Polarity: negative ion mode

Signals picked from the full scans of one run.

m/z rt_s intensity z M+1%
146.942 357 1.7e1 - -
524.363 357 1.1e1 - -
643.227 357 7.1e0 - -
618.273 357 5.3e0 - -
572.245 357 1.8e1 - -
543.170 357 1.6e1 - -
647.264 357 1.1e1 - -
554.054 358 2.5e1 - -
162.986 358 1.3e1 - -
689.253 358 8.1e0 - -
959.293 358 3.2e1 - -
262.863 358 9.7e0 - -
114.943 358 9.1e0 - -
520.325 359 3.6e1 - -
732.199 359 7.1e0 - -
683.123 359 6.1e0 - -
469.797 359 5.1e0 - -
471.198 359 1.2e1 - -
521.338 360 5.5e1 - -
100.938 360 1.5e1 - -
183.020 360 1.4e1 - -
174.880 360 9.1e0 - -
591.173 361 5.5e1 - -
480.111 361 4.7e1 - -
575.141 361 3.1e1 - -
625.021 361 1.3e1 - -
757.229 361 1.1e1 - -
487.133 361 4.5e1 - -
522.342 361 1.5e1 - -
341.105 362 5.7e1 - -
371.119 362 5.5e1 - -
496.104 362 2.3e1 - -
117.933 362 1.6e1 - -
152.900 362 9.6e0 - -
474.107 362 7.1e0 - -
487.127 362 3.9e1 - -
586.048 362 3.5e1 1 60
342.121 362 1.9e1 - -
591.032 363 5.4e1 - -
593.040 363 1.5e1 - -
631.262 363 1.3e1 - -
545.060 363 8.1e0 - -
644.179 364 8.1e0 - -
262.860 365 7.1e0 - -
592.172 365 2.4e1 - -
101.028 365 1.0e1 - -
223.065 365 8.1e0 - -
171.104 365 7.1e0 - -
206.980 366 1.6e1 - -
706.222 366 6.1e0 - -
102.950 366 2.4e1 - -
100.934 366 1.9e1 - -
217.866 367 7.1e0 - -
178.984 368 1.4e1 - -
218.874 368 7.1e0 - -
225.118 369 3.1e1 - -
621.335 369 1.3e1 - -
647.277 369 9.1e0 - -
181.129 369 1.1e1 - -
161.053 369 8.1e0 - -
744.222 369 7.1e0 - -
663.286 370 1.9e1 - -
135.904 370 6.1e0 - -
543.325 370 5.1e0 - -
521.333 371 3.4e1 - -
206.977 371 2.1e1 - -
117.931 371 1.6e1 - -
889.190 371 1.0e1 - -
114.936 371 9.1e0 - -
790.264 371 3.4e1 1 41
572.229 371 8.1e0 - -
469.776 371 7.1e0 - -
678.142 371 6.1e0 - -
747.257 371 4.1e0 - -
389.129 372 1.7e1 - -
888.193 372 1.7e1 - -
691.106 372 1.3e1 - -
620.341 372 4.2e0 - -
789.261 373 6.1e1 - -
736.101 373 2.2e1 - -
134.994 373 1.4e1 - -
835.339 373 8.1e0 - -
642.119 373 6.1e0 - -
172.871 373 5.1e0 - -
134.990 373 2.0e1 - -
125.927 373 8.1e0 - -
501.330 373 8.1e0 - -
524.385 374 8.1e0 - -
118.994 374 6.1e0 - -
594.216 374 9.1e0 - -
657.195 374 5.2e0 - -
103.922 375 1.7e1 - -
523.359 376 3.3e1 - -
575.292 376 9.5e0 - -
102.952 377 3.4e1 - -
183.017 377 1.7e1 - -
151.933 377 7.1e0 - -
172.864 377 6.1e0 - -
607.374 377 1.5e1 - -
718.121 377 4.1e0 - -
